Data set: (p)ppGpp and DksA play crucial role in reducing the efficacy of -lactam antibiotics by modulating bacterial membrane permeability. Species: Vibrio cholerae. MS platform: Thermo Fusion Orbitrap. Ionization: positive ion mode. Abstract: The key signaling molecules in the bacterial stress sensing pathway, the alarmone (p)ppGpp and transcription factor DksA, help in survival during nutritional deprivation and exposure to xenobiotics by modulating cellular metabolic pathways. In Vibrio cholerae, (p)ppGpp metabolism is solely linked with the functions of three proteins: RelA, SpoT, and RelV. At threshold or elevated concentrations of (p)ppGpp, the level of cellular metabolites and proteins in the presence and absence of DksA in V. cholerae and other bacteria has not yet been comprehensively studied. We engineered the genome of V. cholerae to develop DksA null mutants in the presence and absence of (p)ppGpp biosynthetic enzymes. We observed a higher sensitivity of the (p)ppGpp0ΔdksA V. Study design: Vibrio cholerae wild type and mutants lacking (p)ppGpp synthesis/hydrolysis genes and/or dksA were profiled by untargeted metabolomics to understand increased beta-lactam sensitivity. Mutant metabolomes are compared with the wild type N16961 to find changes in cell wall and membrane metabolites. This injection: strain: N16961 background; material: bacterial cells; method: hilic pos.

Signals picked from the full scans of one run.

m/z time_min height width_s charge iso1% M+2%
504.3240 0.90 4.3e6 7 1 32 5
545.3506 0.90 1.5e6 7 1 34 6
492.3240 0.90 1.0e6 7 1 30 5
603.4035 0.90 6.5e5 7 - - -
532.3547 0.90 6.4e5 7 - - -
525.2531 0.90 5.8e5 7 1 32 -
475.2973 0.90 2.9e5 7 1 29 -
487.2973 0.90 2.8e5 7 1 29 -
699.4363 0.90 2.6e5 5 1 40 -
343.0743 0.90 2.2e5 7 - - -
444.2991 0.90 1.9e5 5 - - -
417.1263 0.90 1.5e5 7 - - -
725.4519 0.90 1.5e5 5 - - -
364.3422 0.90 1.4e5 7 1 22 -
697.4206 0.90 1.3e5 5 - - -
513.2533 0.90 1.0e5 7 - - -
520.3552 0.90 1.0e5 7 - - -
678.5072 0.93 1.1e6 7 1 39 10
704.5225 0.93 6.0e5 7 1 40 -
676.4912 0.93 5.3e5 7 1 39 -
460.2940 0.93 2.5e5 7 1 23 -
336.3109 0.93 2.3e5 9 1 19 -
416.2678 0.93 2.0e5 7 1 22 -
488.3253 0.93 2.0e5 7 - - -
380.3371 0.93 1.4e5 7 - - -
650.4756 0.93 1.3e5 7 - - -
481.2234 0.93 1.2e5 7 - - -
424.3634 0.93 1.1e5 7 - - -
408.3685 0.93 9.2e4 7 - - -
764.5436 0.96 3.9e6 9 1 46 10
785.4727 0.96 4.3e5 9 1 45 -
747.5167 0.96 3.0e5 9 1 43 -
792.5749 0.96 1.7e5 9 1 50 -
778.5595 0.96 9.2e4 7 - - -
779.5561 0.96 9.0e4 12 - - -
738.5280 0.99 9.2e6 7 1 43 11
736.5126 0.99 3.3e6 7 1 42 -
549.4880 0.99 3.0e6 7 1 40 8
575.5035 0.99 9.9e5 9 1 41 6
547.4721 0.99 9.9e5 7 1 37 -
710.4967 0.99 9.2e5 7 - - -
721.5016 0.99 8.2e5 9 1 40 9
759.4571 0.99 8.1e5 10 1 39 -
712.5125 0.99 5.0e5 7 1 40 10
521.4565 0.99 3.3e5 7 1 35 -
757.4420 0.99 2.7e5 9 1 38 -
719.4857 0.99 2.7e5 7 1 41 -
523.4723 0.99 2.5e5 7 1 35 -
934.6403 0.99 2.0e5 5 - - -
684.4815 0.99 1.1e5 7 1 42 -
670.4679 1.02 6.2e6 7 1 44 10
698.4991 1.02 1.7e6 7 1 47 11
547.4585 1.02 1.5e6 5 - - -
691.3969 1.02 9.8e5 7 1 44 -
711.4959 1.02 9.8e5 7 - - -
575.4899 1.02 9.0e5 5 - - -
531.2741 1.02 2.7e5 5 - - -
642.4364 1.02 2.6e5 7 - - -
719.4283 1.02 2.5e5 7 - - -
653.4410 1.02 2.1e5 7 1 48 -
680.4800 1.02 1.0e5 7 - - -
523.2455 1.05 1.2e6 5 1 29 -
315.2530 1.05 1.2e6 7 1 19 -
431.1788 1.05 7.9e5 7 - - -
332.2795 1.05 3.6e5 7 - - -
674.4626 1.05 1.6e5 7 - - -
414.2156 1.07 8.2e6 9 - - -
502.3162 1.07 2.7e6 5 1 30 -
434.3124 1.07 2.1e6 9 1 26 2
398.2413 1.07 8.5e5 7 1 21 -
485.2896 1.07 8.3e5 5 1 30 -
550.4464 1.07 4.5e5 5 - - -
392.2548 1.07 2.7e5 7 - - -
408.3681 1.07 2.0e5 7 - - -
409.2809 1.07 1.9e5 7 - - -
427.2466 1.07 1.8e5 7 - - -
449.3488 1.07 1.7e5 11 1 27 -
267.1720 1.07 1.7e5 5 - - -
662.4757 1.07 1.3e5 7 - - -
809.5649 1.07 1.2e5 7 - - -
364.3420 1.07 9.4e4 7 - - -
393.2862 1.10 1.0e8 7 1 22 3
376.2597 1.10 1.9e7 7 1 23 2
768.5378 1.10 1.0e7 7 1 47 11
789.4671 1.10 3.2e6 7 1 46 12
437.1934 1.10 1.2e6 9 1 26 3
751.5113 1.10 9.5e5 7 1 51 12
421.3172 1.10 5.5e5 9 1 23 -
372.3474 1.10 4.9e5 7 1 23 -
468.3897 1.10 4.2e5 11 1 23 -
540.4468 1.10 3.9e5 7 1 36 -
496.4206 1.10 3.9e5 7 1 38 -
773.4936 1.10 3.3e5 7 1 52 -
584.4732 1.10 3.2e5 12 1 39 -
452.3943 1.10 3.1e5 7 1 31 -
424.3638 1.10 2.9e5 7 1 22 -
434.6367 1.10 2.6e5 7 - - -
429.8597 1.10 2.5e5 7 - - -
432.3480 1.10 2.2e5 7 - - -
380.3370 1.10 2.1e5 7 1 17 -
395.3673 1.10 2.1e5 7 - - -
482.4048 1.10 2.0e5 7 - - -
391.2217 1.10 1.9e5 5 - - -
526.4314 1.10 1.9e5 7 - - -
438.3793 1.10 1.8e5 7 - - -
446.2534 1.10 1.7e5 7 - - -
412.9722 1.10 1.6e5 7 - - -
489.3186 1.10 1.5e5 12 - - -
517.3499 1.10 1.5e5 7 - - -
417.4696 1.10 1.5e5 7 - - -
415.3148 1.10 1.4e5 7 - - -
561.3765 1.10 1.4e5 10 - - -
518.3110 1.10 1.4e5 7 - - -
473.3239 1.10 1.3e5 7 - - -
331.2843 1.10 1.3e5 7 - - -
445.2932 1.10 1.3e5 10 - - -
605.4021 1.10 1.2e5 5 - - -
328.3211 1.10 1.1e5 7 - - -
348.3110 1.10 1.0e5 7 - - -
394.3520 1.10 1.0e5 7 - - -
432.3254 1.10 9.0e4 7 - - -
103.0174 1.10 8.9e4 5 - - -
127.0390 1.10 8.8e4 7 - - -
432.2382 1.13 1.5e8 7 1 26 4
415.2119 1.13 8.5e7 7 1 27 4
453.1675 1.13 2.5e7 11 1 27 7
846.4420 1.13 2.0e7 7 1 53 15
867.3710 1.13 5.9e6 7 1 52 16
119.0856 1.13 2.8e6 7 1 9 -
281.1384 1.13 2.1e6 7 1 18 -
828.4195 1.13 1.2e6 7 1 43 15
295.1177 1.13 1.1e6 7 1 16 -
397.2009 1.13 1.0e6 7 1 29 -
135.0805 1.13 8.6e5 7 1 11 -
344.3160 1.13 4.6e5 7 1 19 -
512.4155 1.13 3.9e5 7 1 27 -
556.4418 1.13 3.0e5 7 - - -
628.4994 1.13 2.4e5 7 1 34 -
600.4678 1.13 2.3e5 5 - - -
300.2897 1.13 2.0e5 7 1 22 -
644.4942 1.13 2.0e5 5 - - -
851.3978 1.13 1.9e5 7 - - -
107.0856 1.13 1.7e5 7 - - -
672.5255 1.13 1.6e5 7 - - -
570.4577 1.13 1.5e5 7 - - -
716.5517 1.13 1.5e5 5 - - -
614.4837 1.13 1.4e5 7 - - -
688.5202 1.13 1.3e5 7 - - -
516.2952 1.13 1.2e5 7 - - -
432.7692 1.13 1.1e5 7 - - -
450.3796 1.13 1.1e5 7 - - -
277.1072 1.13 1.1e5 7 - - -
760.5787 1.13 1.1e5 9 1 28 -
658.5099 1.13 1.0e5 5 - - -
105.8984 1.13 9.6e4 7 - - -
118.0652 1.13 9.1e4 7 - - -
272.2584 1.16 6.4e5 7 1 15 -
422.3480 1.16 2.7e5 7 - - -
488.3008 1.16 1.9e5 9 1 30 -
316.2846 1.16 1.5e5 5 - - -
387.3107 1.16 1.5e5 7 - - -
472.3627 1.16 1.3e5 5 - - -
686.4625 1.16 1.2e5 11 - - -
473.2647 1.19 7.0e6 11 1 27 4
460.2693 1.19 2.0e6 11 1 29 4
311.2581 1.19 4.6e5 9 1 16 -
511.3028 1.19 3.4e5 7 1 26 -
493.2923 1.19 2.7e5 7 1 26 -
238.0993 1.19 1.9e5 7 - - -
244.2271 1.19 1.6e5 7 - - -
448.2330 1.19 1.1e5 7 - - -
485.2873 1.22 8.1e5 7 1 24 -
467.2769 1.22 6.6e5 7 1 24 -
483.2716 1.22 4.8e5 7 1 25 -
465.2613 1.22 3.2e5 7 1 27 -
523.2432 1.22 2.5e5 7 - - -
449.2664 1.22 2.3e5 7 - - -
521.2275 1.22 1.5e5 7 - - -
313.2736 1.22 1.4e5 9 1 24 -
447.2507 1.22 1.2e5 7 1 32 -
500.2982 1.22 8.9e4 7 - - -
549.2586 1.22 8.8e4 7 - - -
501.3533 1.25 1.6e5 7 - - -
251.1853 1.25 1.2e5 354 - - -
316.2119 1.28 7.5e5 7 - - -
112.8958 1.28 2.0e5 9 - - -
716.5225 1.31 2.3e6 7 1 43 9
754.4782 1.31 1.7e5 5 - - -
688.4913 1.34 5.3e6 7 1 41 -
290.2690 1.34 4.0e6 7 1 18 -
690.5072 1.34 2.9e6 7 1 41 9
662.4756 1.34 1.7e6 7 1 38 -
243.1830 1.34 1.1e6 7 2 25 -
344.3160 1.34 6.8e5 7 - - -
660.4598 1.34 5.0e5 5 - - -
726.4469 1.34 3.9e5 7 1 38 -
634.4442 1.34 2.4e5 7 1 36 -
728.4635 1.34 2.0e5 7 1 47 -
388.3423 1.34 9.0e4 5 - - -
452.2775 1.37 1.6e7 7 1 22 -
